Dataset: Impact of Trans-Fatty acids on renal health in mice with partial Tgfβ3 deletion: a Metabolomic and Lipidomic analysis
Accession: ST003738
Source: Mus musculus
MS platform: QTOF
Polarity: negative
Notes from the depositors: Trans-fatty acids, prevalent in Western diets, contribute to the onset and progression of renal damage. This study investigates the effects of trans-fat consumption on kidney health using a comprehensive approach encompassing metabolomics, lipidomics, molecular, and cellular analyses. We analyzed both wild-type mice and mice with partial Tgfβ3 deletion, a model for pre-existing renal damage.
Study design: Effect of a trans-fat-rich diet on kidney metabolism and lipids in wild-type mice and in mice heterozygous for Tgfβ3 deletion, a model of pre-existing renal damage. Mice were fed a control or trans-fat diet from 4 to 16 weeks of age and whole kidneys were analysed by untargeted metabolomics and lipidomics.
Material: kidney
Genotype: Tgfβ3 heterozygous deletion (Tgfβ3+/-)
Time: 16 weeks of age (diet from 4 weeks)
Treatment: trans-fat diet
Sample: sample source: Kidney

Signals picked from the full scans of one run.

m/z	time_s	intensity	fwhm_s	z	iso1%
878.591	932	3.0e4	29	1	54
223.028	935	3.9e4	351	1	21
766.542	937	8.6e5	17	1	47
834.527	937	6.7e4	20	1	44
902.513	937	1.4e4	21	1	48
911.461	937	1.2e4	19	-	-
980.454	937	4.3e3	25	1	46
830.946	937	3.9e3	210	-	-
912.467	938	1.4e4	18	1	43
225.026	939	5.0e3	294	-	-
896.496	939	4.4e3	21	1	91
239.060	941	1.1e4	327	-	-
887.564	943	1.7e4	24	1	51
898.578	946	7.0e3	42	1	61
830.593	949	1.1e5	36	1	45
764.581	949	2.3e4	40	1	47
854.593	950	1.5e5	29	1	48
922.578	950	9.3e3	34	-	-
91.022	950	5.9e3	284	1	11
787.532	950	5.8e3	42	-	-
809.610	950	3.8e3	42	-	-
833.513	951	4.7e3	45	-	-
810.530	953	1.3e5	40	1	44
832.597	953	1.4e4	38	1	24
808.605	953	8.3e3	53	-	-
923.581	953	5.0e3	34	-	-
812.538	956	1.4e4	43	-	-
700.529	957	3.1e4	20	1	47
911.563	957	4.3e3	22	1	65
786.528	960	1.2e4	48	-	-
860.589	960	1.0e4	20	-	-
832.510	960	9.4e3	46	-	-
702.539	964	5.2e3	24	-	-
862.656	964	5.0e3	10	1	50
978.130	964	3.5e3	111	1	60
816.656	965	4.4e3	12	1	54
838.597	966	9.0e4	28	1	47
906.583	966	6.8e3	33	1	51
976.131	966	4.6e3	116	-	-
886.606	973	5.9e3	18	1	71
772.398	975	3.7e3	20	-	-
803.628	976	1.8e4	21	-	-
1152.761	977	3.6e3	13	1	77
977.132	978	3.7e3	122	-	-
804.629	979	8.6e3	23	1	31
842.532	982	1.1e4	17	1	57
774.546	983	1.4e5	14	1	44
858.591	983	6.0e3	42	-	-
910.519	983	3.8e3	19	-	-
792.557	984	3.4e4	14	1	47
860.542	984	3.6e3	17	1	65
790.597	985	7.2e4	39	1	45
806.591	987	2.0e4	31	1	47
1175.775	987	3.8e3	14	1	75
857.609	989	1.0e4	37	-	-
856.605	992	2.1e4	37	-	-
726.544	993	2.3e4	24	1	45
878.603	994	5.1e4	17	1	49
818.531	994	1.3e4	16	1	51
886.522	994	4.2e3	16	-	-
750.546	995	1.6e5	15	1	43
744.554	997	1.7e4	17	1	45
881.609	999	1.1e4	33	1	36
841.614	1001	4.4e3	68	-	-
813.547	1002	3.7e3	54	-	-
880.607	1003	2.5e4	31	-	-
728.555	1003	3.7e3	29	-	-
753.558	1004	4.2e3	28	1	28
798.413	1009	4.5e3	24	-	-
808.441	1010	3.8e3	19	1	48
779.489	1011	3.8e3	21	-	-
794.570	1013	1.1e4	17	1	49
638.573	1014	4.2e3	13	1	44
822.413	1014	3.6e3	16	1	54
833.611	1019	2.8e4	37	-	-
864.612	1020	2.2e4	48	1	50
900.593	1022	5.3e3	41	-	-
832.608	1023	6.0e4	36	-	-
834.614	1023	8.6e3	40	1	25
829.645	1026	3.4e4	32	1	53
897.631	1026	3.7e3	29	-	-
816.611	1029	4.3e3	54	-	-
904.617	1031	5.6e3	26	1	53
1016.724	1033	9.9e3	13	1	61
828.656	1033	4.6e3	13	-	-
99.926	1035	1.1e4	1352	-	-
774.414	1035	6.5e3	17	-	-
755.489	1035	4.5e3	18	1	44
764.385	1036	4.7e3	17	1	48
849.669	1038	3.6e3	31	1	49
789.546	1039	8.0e3	71	-	-
776.560	1040	3.1e4	17	1	48
788.545	1042	1.7e4	52	-	-
892.619	1048	2.3e4	16	1	52
855.660	1051	2.1e4	43	-	-
664.589	1052	2.6e4	12	1	48
763.505	1052	5.5e3	12	1	51
753.477	1052	3.5e3	12	1	44
1050.150	1053	3.5e3	172	-	-
856.662	1054	1.1e4	41	-	-
384.983	1054	5.6e3	396	-	-
728.560	1055	8.4e3	17	-	-
458.002	1056	5.8e3	115	-	-
373.954	1056	4.9e3	57	-	-
729.563	1058	4.4e3	17	1	41
858.621	1060	4.4e3	44	1	50
790.401	1064	5.6e3	21	1	55
779.576	1064	4.2e3	23	-	-
888.623	1065	1.4e4	16	1	56
800.429	1065	8.1e3	21	1	50
781.505	1066	5.6e3	21	1	54
690.604	1069	1.8e4	21	1	49
834.458	1070	1.0e4	14	1	54
779.503	1070	7.0e3	15	1	49
824.429	1071	1.4e4	16	1	47
805.504	1071	9.1e3	15	1	48
810.454	1071	6.9e3	20	1	52
820.478	1071	5.2e3	14	1	49
814.400	1072	8.3e3	17	1	48
843.659	1078	4.4e3	22	-	-
792.610	1082	4.1e3	44	-	-
1018.740	1083	3.5e3	13	1	69
831.660	1089	7.4e4	25	1	48
899.646	1091	7.4e3	24	1	50
678.604	1098	3.7e3	11	1	46
906.634	1099	2.5e4	16	1	54
338.984	1099	5.1e3	410	-	-
826.444	1102	3.9e3	13	1	51
816.416	1102	3.6e3	11	1	52
666.605	1106	2.6e4	11	1	45
765.521	1106	5.6e3	10	1	55
856.686	1120	6.6e3	13	-	-
890.639	1125	8.6e3	16	1	53
857.676	1130	5.2e4	62	1	49
925.662	1130	5.8e3	62	-	-
383.982	1135	2.0e4	398	-	-
532.020	1135	3.9e3	256	1	43
294.994	1136	3.9e3	293	-	-
926.665	1137	3.5e3	61	-	-
692.620	1140	4.2e4	12	1	47
791.537	1140	8.2e3	12	1	52
781.508	1140	4.6e3	13	1	64
680.619	1148	5.1e3	12	1	52
1094.929	1149	3.7e3	350	-	-
846.678	1150	4.6e3	48	-	-
845.675	1156	8.9e3	45	-	-
375.951	1168	3.5e3	252	-	-
694.636	1189	3.5e4	10	1	46
793.552	1189	6.1e3	10	1	52
783.523	1189	3.7e3	11	1	57
859.691	1198	3.3e4	43	1	52
861.697	1201	5.1e3	46	1	30
927.677	1206	4.6e3	49	-	-
373.954	1220	7.3e3	267	-	-
180.974	1247	4.3e3	61	-	-
235.943	1256	5.0e3	312	-	-
180.974	1265	4.3e3	9	-	-
235.942	1275	4.8e3	20	-	-
101.950	1298	8.6e3	38	-	-
100.934	1302	2.5e4	1195	-	-
235.942	1302	4.5e3	19	1	21
352.855	1305	5.0e3	727	-	-
160.989	1347	3.5e3	166	-	-
101.950	1349	1.1e4	58	-	-
194.989	1352	4.1e3	163	-	-
292.983	1359	6.6e3	103	-	-
242.986	1360	4.2e3	123	-	-
230.986	1363	3.2e4	224	-	-
444.972	1363	3.9e3	130	-	-
330.980	1364	8.1e4	104	1	7
342.980	1364	5.9e3	115	-	-
280.983	1365	5.0e4	144	-	-
380.977	1366	6.7e4	121	1	9
392.976	1366	4.4e3	101	-	-
180.973	1366	3.9e3	9	-	-
480.970	1367	3.6e4	654	-	-
530.967	1367	3.0e4	730	-	-
494.969	1367	5.2e3	186	-	-
794.621	1367	3.5e3	12	1	61
430.973	1368	4.8e4	177	1	10
581.967	1368	3.5e3	207	-	-
217.861	1368	3.5e3	686	-	-
281.986	1370	3.7e3	127	-	-
594.962	1371	1.1e4	583	1	15
544.966	1372	7.7e3	211	1	15
156.997	1381	9.0e3	172	-	-
101.950	1394	9.4e3	15	-	-
98.955	1417	5.4e3	723	-	-
288.936	1464	3.6e3	652	-	-
101.950	1510	9.4e3	10	-	-
136.910	1519	4.1e3	694	-	-
101.950	1532	9.7e3	12	-	-
304.913	1557	6.1e3	673	-	-
91.913	1581	8.6e3	964	-	-
126.881	1581	4.5e3	522	-	-
93.910	1582	3.5e3	512	-	-
204.981	1591	3.7e3	783	-	-
127.870	1613	9.9e3	474	-	-
101.950	1618	1.0e4	18	-	-
125.873	1622	1.3e4	483	-	-
249.978	1634	4.9e3	784	-	-
307.856	1649	4.9e3	702	1	13
145.933	1663	1.7e4	799	-	-
338.874	1665	4.1e3	721	-	-
310.931	1699	3.5e3	677	-	-
160.989	1716	4.1e3	586	-	-
136.984	1722	6.2e3	379	-	-
135.904	1722	3.7e3	568	-	-
383.982	1798	1.1e4	300	-	-
373.953	1826	5.4e3	276	-	-
92.921	1881	4.6e3	648	-	-
180.974	1892	8.8e3	443	-	-
235.927	1918	1.0e4	744	-	-
112.986	1928	2.0e4	803	-	-
248.961	1932	6.9e3	59	-	-
316.948	1934	5.2e3	46	-	-
384.935	1934	3.5e3	45	-	-
119.036	1935	6.8e3	1068	-	-
966.001	1938	9.6e4	1194	-	-
394.891	1938	4.7e3	206	-	-
805.984	1941	4.0e3	938	-	-
396.891	1945	4.5e3	30	-	-
328.903	1945	4.2e3	29	-	-
104.929	1950	7.4e3	27	-	-
102.934	1951	1.9e4	27	-	-
192.929	1951	5.7e3	28	-	-
967.002	1952	1.7e4	1214	-	-
326.903	1958	4.2e3	90	-	-
258.916	1958	3.5e3	47	-	-
130.942	1959	4.4e3	68	-	-
213.056	1961	1.9e4	8	1	16
292.983	1961	6.7e3	48	-	-
317.082	1961	6.4e3	9	1	19
202.940	1961	4.3e3	41	-	-
289.087	1962	2.3e4	9	1	22
121.029	1962	2.1e4	8	1	9
347.093	1962	1.2e4	8	1	19
93.035	1962	8.3e3	8	-	-
92.027	1962	7.0e3	8	-	-
197.061	1962	6.9e3	8	-	-
204.941	1962	5.5e3	46	-	-
151.040	1962	4.7e3	8	-	-
101.950	1963	1.4e4	43	-	-
320.886	1963	1.0e4	15	1	14
189.932	1963	8.3e3	45	-	-
174.956	1964	6.8e4	10	1	4
130.966	1964	4.3e4	9	1	3
304.913	1964	2.1e4	7	1	9
288.936	1964	8.3e3	8	1	28
409.108	1964	8.0e3	8	-	-
136.984	1964	6.4e3	12	-	-
319.889	1964	6.0e3	10	-	-
134.865	1965	8.8e3	15	-	-
242.943	1968	6.6e3	18	-	-
126.881	1968	4.6e3	11	-	-
125.873	1969	1.3e4	7	-	-
127.870	1969	9.1e3	7	-	-
96.960	1969	8.1e3	13	-	-
156.997	1970	5.5e3	14	-	-
383.982	1970	4.6e3	9	1	29
352.854	1970	3.4e3	14	-	-
99.926	1971	6.7e3	20	-	-
223.028	1971	4.6e3	14	1	24
230.986	1972	3.6e4	35	1	6
342.980	1972	5.3e3	62	-	-
144.992	1972	3.4e3	17	-	-
794.949	1973	1.6e4	65	-	-
248.961	1975	6.4e3	29	-	-
316.948	1976	4.8e3	29	-	-
1035.991	1988	9.5e3	831	-	-
396.891	1990	5.0e3	31	1	13
328.903	1991	4.3e3	32	-	-
192.929	1992	6.1e3	34	-	-
1033.990	1993	3.4e5	816	-	-
102.934	1993	2.2e4	36	-	-
102.975	1993	4.1e3	655	-	-
162.893	1995	9.0e3	41	-	-
104.929	1997	8.6e3	39	-	-
161.894	1997	3.8e3	42	-	-
164.895	1997	3.6e3	43	-	-
156.895	1999	6.2e3	43	-	-
160.893	2000	5.8e3	41	-	-
158.893	2001	3.7e3	98	-	-
1034.991	2004	5.9e4	809	-	-
159.894	2006	5.2e3	42	-	-
142.944	2006	4.4e3	45	-	-
204.941	2007	5.4e3	40	-	-
143.897	2007	4.3e3	40	-	-
201.941	2007	4.2e3	38	-	-
338.863	2007	4.1e3	27	-	-
146.938	2008	3.8e4	34	-	-
190.929	2008	2.8e4	40	-	-
146.899	2008	5.6e3	39	-	-
336.861	2008	4.9e3	10	-	-
140.900	2008	4.2e3	24	-	-
335.862	2008	4.1e3	10	-	-
144.897	2008	4.1e3	41	-	-
145.895	2008	3.9e3	37	-	-
198.941	2008	3.5e3	39	-	-
102.949	2009	4.1e4	14	1	5
101.950	2009	1.3e4	41	-	-
159.982	2009	4.2e3	83	-	-
320.886	2010	2.2e4	8	-	-
58.959	2010	1.2e4	14	-	-
319.890	2010	9.7e3	8	-	-
322.886	2010	7.2e3	10	1	19
174.956	2011	8.6e4	8	1	4
130.966	2011	4.9e4	8	1	3
304.913	2011	3.0e4	7	1	9
158.979	2011	1.7e4	11	-	-
221.947	2011	1.5e4	745	-	-
114.989	2011	1.3e4	11	1	16
288.936	2011	1.2e4	7	1	22
134.865	2011	1.2e4	10	-	-
450.845	2011	3.6e3	6	-	-
278.912	2011	3.5e3	6	-	-
100.953	2011	3.5e3	14	-	-
101.942	2012	1.9e4	800	-	-
844.945	2012	1.6e4	62	-	-
894.942	2012	1.5e4	56	1	20
944.939	2012	1.3e4	59	1	20
132.868	2012	1.0e4	10	-	-
92.920	2012	9.6e3	16	-	-
136.910	2012	8.2e3	15	-	-
830.947	2012	7.5e3	59	1	19
93.910	2012	6.0e3	15	-	-
180.900	2012	5.5e3	15	-	-
132.959	2012	5.5e3	753	-	-
88.970	2012	5.4e3	114	-	-
191.947	2012	5.2e3	8	-	-
166.994	2012	4.3e3	87	-	-
90.905	2012	4.2e3	15	-	-
434.871	2012	4.1e3	6	-	-
117.000	2012	3.7e3	11	-	-
91.913	2013	1.6e4	16	-	-
307.856	2013	8.3e3	7	1	16
217.861	2013	7.9e3	7	-	-
173.871	2013	5.6e3	54	-	-
135.904	2013	5.6e3	16	-	-
338.874	2013	5.4e3	41	1	34
880.943	2013	5.4e3	58	1	23
129.879	2013	4.9e3	5	-	-
164.928	2013	4.6e3	10	-	-
437.814	2013	4.0e3	7	-	-
136.863	2013	4.0e3	11	-	-
780.950	2014	9.8e3	64	1	18
278.987	2015	4.7e3	6	-	-
297.153	2015	4.5e3	15	-	-
228.992	2015	4.3e3	7	-	-
328.983	2015	4.2e3	6	-	-
330.980	2016	1.1e5	7	1	7
380.977	2016	1.0e5	7	1	8
280.984	2016	8.8e4	7	1	7
430.974	2016	8.2e4	7	1	10
230.986	2016	6.2e4	6	1	6
130.993	2016	5.5e4	7	1	4
180.989	2016	4.1e4	8	1	5
265.148	2016	1.7e4	15	1	18
129.868	2016	1.3e4	6	-	-
544.967	2016	1.1e4	8	1	13
98.955	2016	8.5e3	18	-	-
128.878	2016	8.4e3	12	-	-
339.200	2016	7.9e3	12	1	21
494.970	2016	7.3e3	8	-	-
144.872	2016	6.9e3	5	-	-
309.175	2016	6.4e3	14	1	21
168.990	2016	5.5e3	18	-	-
122.894	2016	5.0e3	7	-	-
238.859	2016	4.8e3	5	-	-
158.847	2016	4.3e3	5	-	-
444.973	2016	4.3e3	6	-	-
172.991	2016	4.2e3	7	-	-
240.855	2016	3.9e3	4	-	-
207.836	2016	3.7e3	5	-	-
125.873	2017	1.1e5	6	-	-
127.870	2017	7.8e4	6	-	-
160.842	2017	6.9e4	5	-	-
162.839	2017	6.2e4	5	1	5
480.971	2017	6.2e4	9	1	10
530.967	2017	4.8e4	10	1	10
325.185	2017	3.5e4	13	1	20
580.964	2017	3.5e4	11	1	12
630.961	2017	2.5e4	13	1	14
197.808	2017	2.5e4	3	-	-
694.957	2017	2.1e4	12	1	15
195.811	2017	2.1e4	3	-	-
644.960	2017	2.1e4	11	1	14
594.963	2017	1.8e4	9	1	12
311.169	2017	1.6e4	13	1	21
126.881	2017	1.4e4	11	-	-
156.997	2017	1.4e4	7	-	-
199.805	2017	1.3e4	4	-	-
141.868	2017	1.2e4	5	-	-
289.906	2017	1.2e4	5	1	19
215.887	2017	9.1e3	5	-	-
200.863	2017	8.1e3	5	-	-
143.865	2017	7.6e3	5	-	-
363.925	2017	7.4e3	6	1	30
123.878	2017	6.9e3	6	-	-
217.884	2017	6.6e3	4	-	-
